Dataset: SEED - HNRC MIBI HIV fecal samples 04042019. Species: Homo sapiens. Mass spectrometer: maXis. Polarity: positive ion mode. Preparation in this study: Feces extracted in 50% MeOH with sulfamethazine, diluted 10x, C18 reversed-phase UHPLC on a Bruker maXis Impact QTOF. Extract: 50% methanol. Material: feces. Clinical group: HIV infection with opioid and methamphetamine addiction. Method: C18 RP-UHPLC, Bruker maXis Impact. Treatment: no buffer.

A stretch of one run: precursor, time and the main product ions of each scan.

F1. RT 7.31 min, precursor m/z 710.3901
133.084 , 16; 233.188 , 11; 708.489 , 20; 710.390 , 100

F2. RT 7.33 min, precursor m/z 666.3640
133.085 , 9; 233.193 , 5; 277.214 , 7; 663.473 , 5; 664.476 , 4; 666.366 , 100

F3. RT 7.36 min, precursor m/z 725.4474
725.450 , 100

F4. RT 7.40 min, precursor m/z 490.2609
378.137 , 2; 431.277 , 4; 487.359 , 18; 488.364 , 9; 490.260 , 100

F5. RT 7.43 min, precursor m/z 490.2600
378.129 , 3; 431.270 , 5; 487.360 , 38; 488.362 , 23; 490.261 , 100

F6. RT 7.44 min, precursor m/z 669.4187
667.437 , 21; 669.419 , 100

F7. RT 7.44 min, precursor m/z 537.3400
535.361 , 45; 537.340 , 100

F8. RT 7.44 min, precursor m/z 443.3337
121.066 , 5; 128.952 , 7; 315.182 , 6; 443.333 , 100

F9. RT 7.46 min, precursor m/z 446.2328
90.977 , 8; 387.254 , 6; 443.335 , 57; 444.338 , 26; 446.233 , 100

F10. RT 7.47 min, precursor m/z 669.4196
667.440 , 38; 669.418 , 100

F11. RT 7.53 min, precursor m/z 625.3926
393.970 , 3; 413.976 , 2; 415.971 , 2; 455.990 , 3; 475.995 , 3; 477.991 , 5; 540.006 , 13; 541.010 , 3; 558.018 , 4; 622.029 , 100; 623.032 , 27; 625.395 , 12

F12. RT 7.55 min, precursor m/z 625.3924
393.973 , 3; 415.974 , 2; 455.990 , 2; 475.994 , 2; 477.991 , 5; 540.007 , 12; 541.014 , 3; 558.018 , 4; 622.029 , 100; 623.032 , 23; 625.395 , 12

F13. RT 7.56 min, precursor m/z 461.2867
157.046 , 4; 207.033 , 13; 223.065 , 16; 225.043 , 14; 226.039 , 4; 281.051 , 17; 283.041 , 4; 297.081 , 3; 299.061 , 15; 355.073 , 3; 375.214 , 4; 376.223 , 3; 405.258 , 4; 461.289 , 100

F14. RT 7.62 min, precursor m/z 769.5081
769.410 , 2; 769.508 , 100; 769.728 , 1

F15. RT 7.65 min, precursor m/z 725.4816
725.482 , 100

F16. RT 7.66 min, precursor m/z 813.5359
133.086 , 1; 175.133 , 1; 184.070 , 1; 552.539 , 1; 553.539 , 1; 809.554 , 1; 810.558 , 1; 811.535 , 1; 811.576 , 1; 813.535 , 100

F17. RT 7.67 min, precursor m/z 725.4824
722.522 , 1; 725.482 , 100

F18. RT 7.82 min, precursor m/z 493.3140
441.215 , 4; 493.312 , 100

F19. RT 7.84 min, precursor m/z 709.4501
89.058 , 3; 709.452 , 100

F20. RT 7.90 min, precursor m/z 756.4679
89.060 , 3; 117.092 , 2; 133.086 , 5; 166.093 , 2; 519.270 , 2; 720.431 , 2; 756.471 , 100

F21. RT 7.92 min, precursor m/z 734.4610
89.060 , 6; 102.068 , 2; 133.087 , 3; 166.093 , 2; 177.114 , 3; 655.394 , 2; 669.420 , 2; 734.459 , 100

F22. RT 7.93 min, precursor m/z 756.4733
89.058 , 9; 99.082 , 5; 124.081 , 6; 166.093 , 5; 175.133 , 5; 756.472 , 100

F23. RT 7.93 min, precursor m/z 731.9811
73.030 , 60; 89.063 , 100; 133.085 , 53; 144.077 , 50; 177.115 , 52; 690.917 , 46

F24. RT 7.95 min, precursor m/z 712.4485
133.087 , 2; 177.113 , 1; 712.448 , 100

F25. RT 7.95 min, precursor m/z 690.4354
89.061 , 3; 133.088 , 2; 177.114 , 2; 519.268 , 3; 550.567 , 1; 551.573 , 1; 690.435 , 100

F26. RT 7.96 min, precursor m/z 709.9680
89.061 , 75; 133.084 , 100; 668.431 , 66; 668.929 , 83

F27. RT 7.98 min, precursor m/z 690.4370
89.060 , 3; 128.955 , 2; 144.081 , 3; 519.266 , 3; 550.561 , 2; 690.438 , 100

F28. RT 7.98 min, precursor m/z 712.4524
89.062 , 13; 668.929 , 14; 712.452 , 100

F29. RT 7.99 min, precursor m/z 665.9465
89.061 , 100; 128.958 , 43; 133.088 , 93; 239.113 , 60; 269.793 , 51

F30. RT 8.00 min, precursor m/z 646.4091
89.061 , 1; 133.088 , 2; 213.101 , 1; 329.253 , 1; 519.269 , 1; 643.400 , 1; 643.904 , 1; 644.031 , 1; 646.409 , 100

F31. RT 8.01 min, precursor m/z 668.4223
90.982 , 2; 133.085 , 3; 271.158 , 2; 668.423 , 100

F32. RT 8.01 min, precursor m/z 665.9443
128.955 , 100

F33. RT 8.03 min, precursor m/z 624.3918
393.977 , 2; 475.999 , 2; 477.996 , 4; 540.014 , 12; 558.024 , 3; 622.035 , 100; 624.391 , 14

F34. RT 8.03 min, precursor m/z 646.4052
133.090 , 4; 646.405 , 100

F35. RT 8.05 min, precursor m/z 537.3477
497.284 , 5; 534.349 , 6; 537.346 , 100

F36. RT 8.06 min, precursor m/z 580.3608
89.060 , 1; 133.087 , 1; 177.117 , 1; 213.091 , 1; 577.862 , 1; 580.360 , 100

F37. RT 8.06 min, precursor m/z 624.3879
393.973 , 2; 475.995 , 2; 477.992 , 4; 540.008 , 12; 558.019 , 4; 622.031 , 100

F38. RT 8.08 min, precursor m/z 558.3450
558.345 , 100

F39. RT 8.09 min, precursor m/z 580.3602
580.359 , 100

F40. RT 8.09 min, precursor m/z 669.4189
667.414 , 8; 667.912 , 3; 669.420 , 100

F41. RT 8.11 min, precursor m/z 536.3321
282.279 , 4; 497.284 , 6; 536.333 , 100

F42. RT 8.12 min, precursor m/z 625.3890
413.978 , 2; 455.986 , 2; 475.994 , 3; 477.989 , 6; 540.007 , 14; 558.018 , 5; 622.030 , 100; 623.033 , 24; 625.393 , 10

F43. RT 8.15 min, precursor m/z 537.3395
497.277 , 6; 537.338 , 100

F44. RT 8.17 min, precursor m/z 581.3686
301.211 , 21; 581.367 , 100

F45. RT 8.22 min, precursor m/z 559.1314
209.025 , 4; 223.061 , 6; 225.050 , 7; 227.040 , 6; 269.000 , 4; 283.053 , 5; 287.009 , 5; 301.060 , 7; 301.213 , 13; 302.216 , 5; 355.069 , 4; 357.070 , 8; 358.065 , 4; 559.131 , 100

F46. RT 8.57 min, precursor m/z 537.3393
184.888 , 9; 282.277 , 11; 346.790 , 4; 537.340 , 100

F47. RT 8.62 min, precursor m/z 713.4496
133.084 , 5; 177.114 , 5; 713.444 , 100

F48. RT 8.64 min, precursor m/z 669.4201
667.413 , 5; 669.419 , 100

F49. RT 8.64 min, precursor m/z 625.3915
393.970 , 3; 455.987 , 2; 475.996 , 3; 477.989 , 5; 540.006 , 12; 558.013 , 3; 622.029 , 100; 623.033 , 25; 625.392 , 10

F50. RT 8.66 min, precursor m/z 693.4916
690.453 , 5; 690.932 , 7; 693.491 , 100

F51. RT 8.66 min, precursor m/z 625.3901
393.974 , 4; 475.992 , 3; 477.989 , 5; 540.008 , 12; 541.006 , 3; 558.017 , 4; 622.029 , 100; 623.032 , 28; 625.395 , 9

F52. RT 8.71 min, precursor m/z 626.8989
184.888 , 3; 254.212 , 4; 541.014 , 3; 542.018 , 6; 622.025 , 3; 623.036 , 10; 624.035 , 36; 624.392 , 5; 624.889 , 4; 625.037 , 5; 625.393 , 100; 626.898 , 76

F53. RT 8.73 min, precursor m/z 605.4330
298.235 , 34; 502.809 , 100; 503.304 , 82; 602.370 , 80; 602.876 , 63; 603.390 , 31

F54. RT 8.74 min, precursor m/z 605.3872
184.886 , 3; 254.211 , 3; 277.217 , 3; 502.813 , 5; 503.303 , 4; 602.363 , 10; 602.869 , 6; 605.387 , 100

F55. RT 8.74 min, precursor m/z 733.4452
133.088 , 4; 144.078 , 4; 184.072 , 4; 233.190 , 5; 446.716 , 4; 730.470 , 6; 730.980 , 4; 733.445 , 100

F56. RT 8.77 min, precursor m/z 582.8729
155.069 , 2; 184.890 , 2; 254.211 , 1; 480.798 , 4; 481.301 , 2; 481.800 , 2; 527.314 , 1; 558.015 , 2; 580.359 , 3; 580.860 , 4; 581.368 , 50; 582.872 , 100

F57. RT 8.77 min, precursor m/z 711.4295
117.093 , 3; 133.085 , 3; 277.217 , 5; 346.795 , 3; 708.448 , 3; 708.966 , 4; 711.430 , 100

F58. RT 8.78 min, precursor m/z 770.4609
80.946 , 5; 89.058 , 5; 117.090 , 8; 133.084 , 7; 175.132 , 5; 177.111 , 5; 201.165 , 5; 339.263 , 7; 357.279 , 98; 358.283 , 37; 488.277 , 6; 689.415 , 6; 689.920 , 7; 770.460 , 100

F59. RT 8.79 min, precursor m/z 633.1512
223.062 , 4; 224.062 , 2; 225.057 , 3; 268.998 , 3; 283.048 , 4; 299.066 , 3; 301.057 , 3; 355.070 , 6; 356.068 , 8; 357.068 , 10; 358.070 , 4; 361.025 , 2; 373.097 , 3; 633.150 , 100

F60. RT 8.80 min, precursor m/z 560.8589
184.888 , 3; 458.787 , 3; 459.284 , 4; 558.844 , 2; 559.130 , 4; 560.858 , 100

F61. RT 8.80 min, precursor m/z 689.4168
233.190 , 2; 278.222 , 2; 377.735 , 2; 633.148 , 2; 634.157 , 3; 659.404 , 3; 659.930 , 2; 686.463 , 2; 686.948 , 5; 689.417 , 100

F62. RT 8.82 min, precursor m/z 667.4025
184.891 , 2; 277.220 , 2; 333.195 , 1; 611.494 , 2; 664.935 , 2; 667.404 , 100

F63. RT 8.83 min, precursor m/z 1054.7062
254.213 , 1; 255.218 , 2; 284.818 , 1; 299.244 , 1; 1033.685 , 1; 1054.704 , 100

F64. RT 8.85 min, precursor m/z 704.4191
89.059 , 2; 147.081 , 2; 184.074 , 12; 184.887 , 2; 341.184 , 2; 407.205 , 3; 704.421 , 100

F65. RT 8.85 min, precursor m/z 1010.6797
133.087 , 1; 254.214 , 2; 255.208 , 1; 278.220 , 1; 989.686 , 1; 1010.676 , 100

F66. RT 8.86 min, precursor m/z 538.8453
162.913 , 4; 184.890 , 7; 185.888 , 4; 256.260 , 5; 257.261 , 3; 282.279 , 10; 283.283 , 5; 299.303 , 3; 309.276 , 5; 355.066 , 4; 537.208 , 4; 537.244 , 3; 537.341 , 100; 538.845 , 16

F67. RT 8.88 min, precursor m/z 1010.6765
89.060 , 1; 177.109 , 1; 254.209 , 2; 255.215 , 1; 989.696 , 1; 1010.677 , 100

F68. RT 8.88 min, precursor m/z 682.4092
117.089 , 2; 184.892 , 3; 233.186 , 2; 284.809 , 2; 682.409 , 100

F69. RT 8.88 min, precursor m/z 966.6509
254.210 , 1; 255.213 , 1; 945.668 , 1; 946.678 , 1; 966.652 , 100

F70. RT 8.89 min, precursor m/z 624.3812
393.970 , 2; 475.996 , 2; 477.990 , 4; 540.007 , 10; 558.017 , 3; 622.029 , 100

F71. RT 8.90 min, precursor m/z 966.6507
254.209 , 1; 255.213 , 1; 945.679 , 1; 946.688 , 1; 966.651 , 100

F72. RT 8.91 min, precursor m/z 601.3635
184.899 , 1; 233.190 , 2; 234.192 , 1; 277.220 , 2; 407.202 , 1; 601.365 , 100

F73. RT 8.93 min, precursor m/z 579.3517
80.947 , 1; 162.911 , 1; 233.187 , 1; 277.206 , 1; 316.190 , 1; 523.296 , 1; 579.351 , 100

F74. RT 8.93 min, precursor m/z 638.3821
284.811 , 2; 635.143 , 3; 636.137 , 2; 638.383 , 100

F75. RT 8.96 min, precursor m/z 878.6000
254.211 , 1; 255.215 , 1; 878.598 , 100

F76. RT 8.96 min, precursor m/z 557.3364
89.059 , 2; 121.065 , 2; 184.891 , 4; 285.809 , 2; 346.786 , 2; 557.337 , 100

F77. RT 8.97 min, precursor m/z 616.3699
80.948 , 4; 184.888 , 3; 269.936 , 4; 331.954 , 6; 351.958 , 3; 393.976 , 6; 413.983 , 3; 415.968 , 6; 455.989 , 4; 475.985 , 4; 477.994 , 10; 540.005 , 23; 558.021 , 9; 616.369 , 100

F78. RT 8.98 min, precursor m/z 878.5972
254.213 , 1; 255.216 , 1; 878.598 , 100

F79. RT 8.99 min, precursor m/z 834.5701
255.216 , 1; 834.572 , 100

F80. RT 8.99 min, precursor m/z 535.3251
73.047 , 5; 184.889 , 7; 282.278 , 21; 355.071 , 5; 419.241 , 5; 495.301 , 31; 496.305 , 8; 535.325 , 100

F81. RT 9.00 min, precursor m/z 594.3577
184.891 , 5; 236.240 , 13; 284.812 , 4; 594.356 , 100

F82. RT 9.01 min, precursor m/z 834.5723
254.212 , 1; 255.217 , 1; 834.572 , 100

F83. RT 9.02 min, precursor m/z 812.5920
175.133 , 5; 184.071 , 6; 233.188 , 6; 254.212 , 100; 255.218 , 24; 298.239 , 33; 299.243 , 7; 342.266 , 8; 430.318 , 5; 552.533 , 15; 553.535 , 7; 630.423 , 25; 631.430 , 10; 812.589 , 19

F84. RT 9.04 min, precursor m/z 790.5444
790.545 , 100

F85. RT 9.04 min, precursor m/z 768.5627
233.187 , 6; 254.212 , 100; 255.216 , 13; 277.216 , 5; 298.237 , 24; 299.237 , 3; 342.260 , 6; 386.287 , 4; 474.274 , 3; 488.275 , 5; 586.398 , 24; 587.398 , 10; 656.437 , 4; 768.564 , 12

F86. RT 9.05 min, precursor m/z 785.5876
233.190 , 4; 254.212 , 100; 255.215 , 12; 277.214 , 4; 298.240 , 13; 299.242 , 4; 430.321 , 3; 474.267 , 4; 537.342 , 3; 586.394 , 17; 587.396 , 5; 656.437 , 3; 768.560 , 22; 769.566 , 12

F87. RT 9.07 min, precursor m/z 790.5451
99.080 , 1; 175.132 , 1; 188.102 , 1; 284.815 , 1; 486.270 , 1; 790.545 , 100

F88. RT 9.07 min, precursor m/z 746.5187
746.519 , 100

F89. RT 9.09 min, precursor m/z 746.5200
746.520 , 100

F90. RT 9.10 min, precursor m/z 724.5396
165.089 , 9; 184.890 , 6; 233.189 , 5; 254.212 , 100; 255.216 , 17; 277.217 , 10; 278.215 , 4; 298.236 , 22; 299.241 , 13; 342.269 , 6; 430.234 , 4; 542.370 , 31; 543.370 , 12; 724.535 , 15

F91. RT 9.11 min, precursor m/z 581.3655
80.950 , 3; 128.953 , 5; 184.888 , 5; 581.368 , 100
